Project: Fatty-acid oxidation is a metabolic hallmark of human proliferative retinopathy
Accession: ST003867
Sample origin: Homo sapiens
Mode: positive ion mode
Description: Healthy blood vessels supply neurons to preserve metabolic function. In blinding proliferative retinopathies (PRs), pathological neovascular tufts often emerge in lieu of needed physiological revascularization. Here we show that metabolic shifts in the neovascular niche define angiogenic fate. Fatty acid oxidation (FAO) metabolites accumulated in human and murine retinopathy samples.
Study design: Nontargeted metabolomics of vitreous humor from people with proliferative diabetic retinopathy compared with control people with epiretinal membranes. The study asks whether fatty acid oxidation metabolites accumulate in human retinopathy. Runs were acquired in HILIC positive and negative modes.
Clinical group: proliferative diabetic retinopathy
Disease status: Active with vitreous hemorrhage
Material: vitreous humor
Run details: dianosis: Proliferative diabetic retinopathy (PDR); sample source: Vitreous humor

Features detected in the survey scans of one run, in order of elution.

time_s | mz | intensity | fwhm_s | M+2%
399 | 146.092 | 1.1e6 | 2 | -
399 | 167.013 | 1.5e5 | 7 | -
399 | 371.101 | 1.2e5 | 45 | -
399 | 343.165 | 3.9e5 | 4 | -
399 | 246.108 | 2.9e5 | 5 | -
399 | 125.986 | 1.8e5 | 12 | -
400 | 343.201 | 8.8e5 | 4 | -
400 | 268.090 | 3.2e5 | 4 | -
400 | 768.590 | 1.9e5 | 3 | -
400 | 79.021 | 1.4e5 | 42 | -
400 | 197.128 | 1.2e5 | 4 | -
400 | 784.585 | 7.0e5 | 4 | -
400 | 367.121 | 3.4e5 | 7 | -
400 | 311.175 | 3.1e5 | 3 | -
401 | 786.601 | 1.2e6 | 4 | -
401 | 267.112 | 2.3e5 | 6 | -
401 | 195.123 | 1.7e5 | 42 | -
401 | 141.959 | 1.6e6 | 2 | -
401 | 144.982 | 1.3e6 | 5 | -
401 | 147.096 | 6.8e5 | 3 | -
401 | 162.112 | 5.3e5 | 4 | -
401 | 132.077 | 3.7e5 | 5 | -
401 | 118.086 | 3.3e5 | 2 | -
401 | 184.985 | 3.2e5 | 3 | -
401 | 104.071 | 2.7e5 | 4 | -
401 | 228.196 | 2.0e5 | 40 | -
401 | 153.066 | 1.6e5 | 5 | -
402 | 788.617 | 4.8e5 | 5 | 16
402 | 146.980 | 1.8e6 | 2 | -
402 | 138.995 | 8.6e5 | 2 | -
402 | 159.969 | 4.9e5 | 4 | -
402 | 139.988 | 3.6e5 | 4 | -
402 | 113.964 | 3.5e5 | 4 | -
402 | 217.014 | 3.5e5 | 6 | -
402 | 180.990 | 3.1e5 | 2 | -
402 | 103.956 | 2.1e5 | 2 | -
402 | 172.956 | 1.9e5 | 3 | -
402 | 139.963 | 1.9e5 | 4 | -
402 | 154.990 | 1.9e5 | 5 | -
402 | 172.133 | 1.8e5 | 6 | -
402 | 421.340 | 1.8e5 | 5 | -
402 | 219.013 | 1.6e5 | 2 | -
402 | 158.961 | 1.5e5 | 3 | -
402 | 121.966 | 1.4e5 | 2 | -
402 | 399.358 | 1.3e5 | 5 | -
402 | 105.954 | 1.2e5 | 2 | -
403 | 209.092 | 1.5e6 | 5 | -
403 | 192.065 | 6.5e5 | 5 | -
403 | 406.132 | 2.9e5 | 5 | -
403 | 84.508 | 1.4e5 | 4 | -
403 | 175.119 | 1.3e5 | 4 | -
403 | 758.569 | 1.8e6 | 4 | -
403 | 253.056 | 2.9e5 | 5 | -
403 | 231.074 | 2.8e5 | 3 | -
403 | 780.551 | 2.5e5 | 4 | -
403 | 94.065 | 1.2e5 | 6 | -
404 | 117.066 | 1.2e6 | 2 | -
404 | 349.110 | 6.0e5 | 5 | -
404 | 141.000 | 6.7e5 | 8 | -
404 | 120.065 | 5.2e5 | 19 | -
404 | 130.050 | 5.1e5 | 8 | -
405 | 114.091 | 7.2e5 | 11 | -
405 | 329.316 | 2.8e5 | 4 | -
405 | 179.054 | 1.8e5 | 4 | -
405 | 746.605 | 1.4e5 | 5 | -
405 | 263.038 | 1.2e5 | 3 | -
405 | 174.014 | 1.0e6 | 5 | -
405 | 732.553 | 3.0e5 | 4 | -
405 | 325.038 | 1.8e5 | 5 | -
405 | 84.044 | 1.3e5 | 42 | -
406 | 135.003 | 8.9e5 | 6 | -
406 | 270.978 | 1.7e5 | 5 | -
406 | 172.083 | 1.6e5 | 4 | -
406 | 144.138 | 1.6e5 | 4 | -
406 | 309.988 | 1.4e5 | 4 | -
406 | 327.170 | 1.2e5 | 5 | -
407 | 166.086 | 1.3e6 | 2 | -
407 | 734.569 | 1.0e6 | 5 | 13
407 | 102.128 | 7.7e5 | 7 | -
407 | 319.166 | 1.3e5 | 5 | -
408 | 128.131 | 5.6e5 | 2 | -
408 | 80.948 | 3.0e5 | 8 | -
408 | 118.086 | 1.7e5 | 4 | -
408 | 175.071 | 1.5e5 | 4 | -
408 | 218.100 | 4.2e5 | 2 | -
408 | 173.130 | 3.1e5 | 2 | -
409 | 756.551 | 2.3e5 | 6 | -
409 | 388.198 | 1.6e5 | 4 | -
409 | 361.074 | 1.6e5 | 4 | -
409 | 171.149 | 1.6e6 | 10 | -
409 | 127.125 | 1.4e6 | 2 | -
409 | 175.140 | 1.3e6 | 2 | -
409 | 182.985 | 9.7e5 | 2 | -
409 | 141.959 | 6.5e5 | 2 | -
409 | 246.108 | 4.3e5 | 4 | -
409 | 393.308 | 3.5e5 | 7 | -
409 | 371.327 | 3.1e5 | 5 | -
409 | 359.196 | 2.7e5 | 3 | -
409 | 706.538 | 1.4e5 | 4 | -
409 | 274.085 | 1.3e5 | 5 | -
410 | 149.060 | 7.7e5 | 4 | -
410 | 365.105 | 5.3e5 | 6 | -
410 | 175.119 | 1.7e5 | 3 | -
410 | 203.052 | 1.3e5 | 3 | -
410 | 131.049 | 5.8e5 | 4 | -
410 | 88.076 | 5.3e5 | 3 | -
410 | 397.111 | 4.8e5 | 4 | -
410 | 263.196 | 2.9e5 | 5 | -
410 | 188.068 | 2.7e5 | 3 | -
410 | 103.054 | 2.1e5 | 4 | -
410 | 109.092 | 1.5e5 | 4 | -
410 | 584.172 | 1.3e5 | 4 | -
411 | 173.130 | 1.9e6 | 3 | 3
411 | 405.161 | 4.3e5 | 3 | -
411 | 172.133 | 2.8e5 | 5 | -
411 | 217.094 | 2.4e5 | 4 | -
411 | 157.110 | 2.1e5 | 4 | -
411 | 190.086 | 2.0e5 | 4 | -
411 | 592.222 | 2.0e5 | 3 | -
411 | 473.149 | 1.9e5 | 3 | -
411 | 465.098 | 1.8e5 | 4 | -
411 | 600.272 | 1.2e5 | 3 | -
411 | 346.025 | 2.1e5 | 6 | -
411 | 413.211 | 1.3e5 | 3 | -
411 | 126.118 | 1.3e5 | 4 | -
412 | 354.075 | 1.3e5 | 4 | -
412 | 260.106 | 2.2e5 | 3 | -
413 | 175.119 | 2.1e5 | 3 | -
413 | 413.106 | 1.6e5 | 3 | -
413 | 421.156 | 1.2e5 | 4 | -
413 | 406.132 | 1.8e6 | 5 | 2
413 | 74.071 | 1.5e6 | 2 | -
413 | 268.090 | 7.5e5 | 7 | -
414 | 182.985 | 1.1e6 | 2 | -
414 | 141.959 | 7.9e5 | 2 | -
414 | 204.063 | 2.9e5 | 3 | -
414 | 184.985 | 1.6e5 | 3 | -
414 | 138.995 | 1.5e5 | 3 | -
414 | 159.969 | 1.1e5 | 2 | -
414 | 301.285 | 8.5e5 | 4 | -
414 | 123.044 | 6.3e5 | 4 | -
414 | 119.049 | 3.1e5 | 4 | -
414 | 632.156 | 2.3e5 | 3 | -
414 | 215.102 | 2.0e5 | 4 | -
414 | 367.121 | 1.8e5 | 8 | -
415 | 429.101 | 6.4e5 | 3 | -
415 | 227.048 | 4.5e5 | 5 | -
415 | 147.044 | 3.7e5 | 4 | -
415 | 362.020 | 3.4e5 | 5 | -
415 | 423.147 | 3.0e5 | 3 | -
415 | 497.088 | 2.4e5 | 3 | -
415 | 527.158 | 1.4e5 | 4 | -
415 | 294.032 | 1.4e5 | 5 | -
415 | 122.096 | 3.3e5 | 5 | -
415 | 116.107 | 1.5e5 | 10 | -
416 | 141.000 | 6.0e5 | 8 | -
416 | 100.076 | 3.9e5 | 26 | -
416 | 112.039 | 1.9e5 | 4 | -
418 | 193.058 | 2.1e5 | 4 | -
419 | 174.149 | 1.1e6 | 4 | -
419 | 135.003 | 8.4e5 | 9 | -
419 | 270.978 | 3.6e5 | 8 | -
419 | 171.076 | 2.0e5 | 4 | -
420 | 365.277 | 8.7e5 | 8 | -
420 | 74.060 | 6.7e5 | 5 | -
420 | 90.977 | 4.3e5 | 10 | -
420 | 343.295 | 3.5e5 | 5 | -
420 | 216.922 | 2.0e5 | 8 | -
421 | 226.951 | 1.2e6 | 9 | -
421 | 144.982 | 7.5e5 | 23 | -
421 | 171.998 | 1.7e5 | 5 | -
421 | 111.055 | 1.4e5 | 11 | -
421 | 230.140 | 1.2e5 | 24 | -
421 | 250.178 | 3.5e5 | 15 | -
422 | 158.154 | 3.8e5 | 5 | -
422 | 114.091 | 7.7e5 | 20 | -
422 | 87.055 | 4.9e5 | 28 | -
422 | 135.101 | 2.3e5 | 106 | -
423 | 171.149 | 1.6e6 | 30 | -
423 | 86.096 | 1.5e6 | 2 | -
423 | 136.048 | 1.5e6 | 4 | -
423 | 211.119 | 1.7e5 | 4 | -
423 | 73.065 | 1.6e5 | 7 | -
423 | 203.052 | 1.3e5 | 10 | -
424 | 90.091 | 1.1e6 | 4 | -
424 | 356.067 | 1.4e5 | 5 | -
425 | 101.071 | 1.3e6 | 4 | -
425 | 192.040 | 1.4e5 | 5 | -
425 | 133.105 | 1.4e6 | 4 | -
425 | 329.142 | 6.8e5 | 3 | -
425 | 141.000 | 6.4e5 | 7 | -
425 | 397.130 | 4.7e5 | 4 | -
425 | 482.219 | 1.4e5 | 3 | -
425 | 163.075 | 1.3e5 | 42 | -
426 | 312.040 | 8.1e5 | 6 | -
426 | 116.082 | 2.4e5 | 6 | -
426 | 244.053 | 1.5e5 | 5 | -
426 | 126.066 | 1.4e5 | 4 | -
426 | 263.196 | 1.8e5 | 4 | -
426 | 132.105 | 1.2e5 | 3 | -
427 | 194.022 | 4.9e5 | 2 | -
427 | 172.152 | 1.6e5 | 46 | -
428 | 133.032 | 1.8e6 | 2 | -
428 | 128.143 | 3.7e5 | 4 | -
428 | 531.182 | 2.1e5 | 5 | -
428 | 347.099 | 1.2e5 | 7 | -
429 | 150.128 | 1.1e6 | 5 | -
429 | 104.053 | 8.1e5 | 3 | 5
429 | 86.060 | 7.0e5 | 3 | -
430 | 329.997 | 4.1e5 | 4 | 6
430 | 128.082 | 4.1e5 | 2 | -
430 | 367.150 | 1.4e5 | 4 | -
431 | 193.163 | 1.4e6 | 4 | -
431 | 214.141 | 7.3e5 | 4 | -
431 | 167.093 | 4.5e5 | 4 | -
431 | 230.125 | 1.5e5 | 4 | -
431 | 271.075 | 1.5e5 | 9 | -
431 | 130.109 | 1.4e5 | 39 | -
432 | 487.207 | 2.5e5 | 5 | -
433 | 329.142 | 2.6e5 | 3 | -
433 | 397.130 | 2.4e5 | 4 | -
433 | 244.053 | 1.2e5 | 5 | -
434 | 312.041 | 7.0e5 | 8 | -
434 | 355.165 | 1.3e5 | 4 | -
434 | 114.091 | 7.8e5 | 9 | -
434 | 217.107 | 7.1e5 | 12 | -
434 | 141.000 | 6.6e5 | 13 | -
434 | 341.149 | 2.2e5 | 6 | -
434 | 88.076 | 2.1e5 | 9 | -
435 | 316.248 | 2.4e5 | 4 | -
435 | 753.588 | 1.9e5 | 6 | -
435 | 731.606 | 2.1e5 | 5 | -
435 | 751.572 | 1.4e5 | 6 | -
436 | 729.590 | 1.7e5 | 5 | -
436 | 210.058 | 1.5e5 | 30 | -
436 | 175.071 | 5.3e5 | 4 | -
437 | 134.117 | 9.2e5 | 4 | -
437 | 90.977 | 9.0e5 | 5 | -
437 | 216.923 | 1.9e5 | 11 | -
437 | 158.964 | 1.5e6 | 3 | -
437 | 270.978 | 3.8e5 | 3 | -
437 | 104.107 | 3.5e5 | 4 | -
437 | 197.053 | 1.6e5 | 3 | -
438 | 165.113 | 1.6e6 | 7 | -
438 | 156.100 | 1.5e5 | 4 | -
438 | 314.232 | 1.5e5 | 4 | -
438 | 183.074 | 1.4e5 | 4 | -
438 | 226.069 | 1.3e5 | 4 | -
438 | 703.575 | 4.5e5 | 4 | 11
438 | 126.066 | 1.2e5 | 3 | -
439 | 227.954 | 9.6e5 | 2 | -
439 | 214.141 | 8.4e5 | 2 | -
439 | 439.142 | 1.6e5 | 4 | -
439 | 193.163 | 1.4e5 | 4 | -
439 | 725.556 | 8.0e5 | 4 | 9
439 | 793.544 | 5.5e5 | 4 | 15
440 | 214.141 | 1.3e6 | 3 | -
441 | 157.084 | 5.6e5 | 7 | -
441 | 737.358 | 2.8e5 | 4 | -
441 | 305.157 | 1.8e5 | 8 | -
441 | 413.266 | 1.2e5 | 5 | -
442 | 236.071 | 9.8e5 | 6 | -
442 | 226.565 | 3.0e5 | 5 | -
442 | 78.094 | 2.8e5 | 4 | -
442 | 129.052 | 2.1e5 | 9 | -
442 | 85.648 | 2.0e5 | 4 | -
442 | 226.561 | 1.9e5 | 5 | -
442 | 193.131 | 1.7e5 | 5 | -
442 | 301.141 | 1.7e5 | 5 | -
442 | 703.364 | 1.2e5 | 3 | -
442 | 132.003 | 9.2e5 | 6 | -
442 | 227.340 | 5.4e5 | 5 | -
442 | 70.540 | 4.0e5 | 4 | -
442 | 771.353 | 3.1e5 | 3 | -
442 | 199.990 | 2.4e5 | 6 | -
442 | 159.192 | 2.4e5 | 5 | -
442 | 239.089 | 2.2e5 | 9 | -
442 | 93.203 | 1.9e5 | 4 | -
442 | 90.730 | 1.5e5 | 4 | -
442 | 158.737 | 1.5e5 | 5 | -
443 | 736.857 | 9.0e5 | 4 | -
443 | 107.727 | 1.6e5 | 4 | -
443 | 220.167 | 1.2e5 | 4 | -
443 | 185.115 | 6.5e5 | 7 | -
443 | 237.075 | 1.6e5 | 5 | -
444 | 668.869 | 1.9e5 | 5 | -
444 | 258.168 | 3.9e5 | 5 | -
444 | 261.131 | 1.7e5 | 6 | -
445 | 147.047 | 1.4e5 | 2 | -
445 | 310.201 | 9.2e5 | 3 | -
445 | 332.183 | 1.8e5 | 3 | -
446 | 247.144 | 1.7e6 | 4 | -
446 | 188.070 | 4.5e5 | 4 | -
446 | 236.185 | 4.1e5 | 4 | -
446 | 337.113 | 3.9e5 | 4 | -
446 | 210.053 | 2.1e5 | 4 | -
446 | 407.116 | 1.9e5 | 5 | -
446 | 173.078 | 1.9e5 | 7 | -
446 | 100.112 | 1.5e5 | 60 | -
446 | 355.165 | 1.2e5 | 3 | -
446 | 158.027 | 1.8e6 | 3 | -
446 | 144.982 | 6.5e5 | 3 | -
446 | 288.217 | 2.3e5 | 4 | -
447 | 88.076 | 1.7e6 | 2 | -
447 | 285.100 | 1.4e5 | 3 | -
447 | 286.089 | 1.8e5 | 3 | -
447 | 123.092 | 1.5e5 | 7 | -
447 | 217.104 | 1.4e5 | 6 | -
448 | 162.050 | 1.2e6 | 2 | -
448 | 144.982 | 7.0e5 | 6 | -
448 | 172.094 | 1.2e5 | 5 | -
448 | 114.091 | 6.9e5 | 9 | -
448 | 375.191 | 2.1e5 | 7 | -
448 | 160.097 | 1.2e5 | 5 | -
448 | 328.160 | 1.2e5 | 3 | -
449 | 126.136 | 7.2e5 | 2 | -
450 | 501.987 | 4.7e5 | 6 | -
450 | 230.037 | 4.3e5 | 5 | -
450 | 434.000 | 3.3e5 | 6 | -
450 | 657.221 | 2.3e5 | 5 | -
450 | 372.186 | 1.7e5 | 4 | -
450 | 366.012 | 1.6e5 | 6 | -
450 | 637.962 | 1.2e5 | 6 | -
450 | 158.964 | 1.7e6 | 3 | -
450 | 573.061 | 3.3e5 | 4 | -
450 | 505.073 | 2.9e5 | 5 | -
450 | 437.086 | 2.8e5 | 5 | -
450 | 569.975 | 2.3e5 | 5 | -
450 | 357.181 | 1.6e5 | 4 | -
450 | 641.048 | 1.5e5 | 3 | -
451 | 301.111 | 1.3e6 | 4 | -
451 | 440.172 | 6.9e5 | 4 | -
451 | 141.066 | 3.9e5 | 2 | -
451 | 508.159 | 2.9e5 | 3 | -
451 | 576.147 | 2.5e5 | 4 | -
451 | 644.134 | 2.3e5 | 4 | -
451 | 416.212 | 2.1e5 | 4 | -
451 | 715.207 | 1.6e5 | 3 | -
451 | 647.220 | 1.4e5 | 3 | -
452 | 119.089 | 1.1e6 | 4 | -
452 | 309.161 | 7.8e5 | 4 | -
452 | 174.124 | 7.0e5 | 4 | -
452 | 448.222 | 6.1e5 | 4 | -
452 | 125.130 | 2.3e5 | 4 | -
452 | 516.210 | 2.2e5 | 4 | -
452 | 584.197 | 2.0e5 | 4 | -
452 | 652.184 | 1.9e5 | 4 | -
452 | 513.123 | 1.7e5 | 5 | -
452 | 581.111 | 1.7e5 | 5 | -
452 | 79.125 | 1.6e5 | 4 | -
452 | 723.258 | 1.6e5 | 4 | -
452 | 655.270 | 1.5e5 | 3 | -
452 | 178.024 | 1.2e5 | 7 | -
452 | 317.211 | 1.2e5 | 4 | -
452 | 391.186 | 2.7e5 | 4 | -
452 | 456.272 | 2.3e5 | 4 | -
452 | 123.055 | 2.3e5 | 4 | -
453 | 148.097 | 8.4e5 | 2 | -
453 | 141.066 | 8.2e5 | 3 | -
453 | 88.112 | 1.6e5 | 6 | -
453 | 445.136 | 1.5e5 | 5 | -
453 | 238.088 | 1.4e5 | 5 | -
453 | 129.102 | 1.3e5 | 4 | -
453 | 306.075 | 1.6e6 | 6 | 2
453 | 385.199 | 3.8e5 | 4 | -
453 | 151.084 | 2.3e5 | 4 | -
453 | 413.168 | 2.2e5 | 7 | -
453 | 510.037 | 1.5e5 | 6 | -
454 | 102.128 | 1.6e6 | 6 | -
454 | 148.097 | 9.5e5 | 3 | -
455 | 158.964 | 1.3e6 | 7 | -
455 | 114.066 | 1.2e6 | 8 | -
455 | 159.149 | 5.4e5 | 4 | -
455 | 192.061 | 4.5e5 | 4 | -
455 | 130.086 | 3.2e5 | 5 | -
455 | 328.035 | 2.1e5 | 4 | -
455 | 181.131 | 1.2e5 | 4 | -
456 | 176.066 | 1.2e6 | 4 | -
456 | 198.048 | 2.1e5 | 4 | -
456 | 226.068 | 1.5e5 | 4 | -
456 | 130.159 | 3.3e5 | 48 | -
457 | 171.149 | 1.6e6 | 9 | -
457 | 144.982 | 8.6e5 | 5 | -
457 | 357.181 | 4.5e5 | 4 | -
457 | 250.178 | 3.5e5 | 7 | -
457 | 284.186 | 1.9e5 | 4 | -
457 | 181.058 | 1.9e5 | 4 | -
457 | 83.060 | 6.0e5 | 14 | -
457 | 232.917 | 3.0e5 | 4 | -
457 | 322.887 | 2.8e5 | 4 | -
457 | 202.068 | 2.6e5 | 4 | -
457 | 280.212 | 1.3e5 | 4 | -
457 | 390.874 | 1.3e5 | 4 | -
457 | 300.905 | 1.2e5 | 4 | -
458 | 164.930 | 1.2e6 | 5 | -
458 | 236.185 | 1.1e6 | 3 | -
458 | 142.948 | 6.8e5 | 4 | -
458 | 254.899 | 3.0e5 | 4 | -
458 | 327.116 | 2.9e5 | 3 | -
458 | 284.889 | 1.5e5 | 4 | -
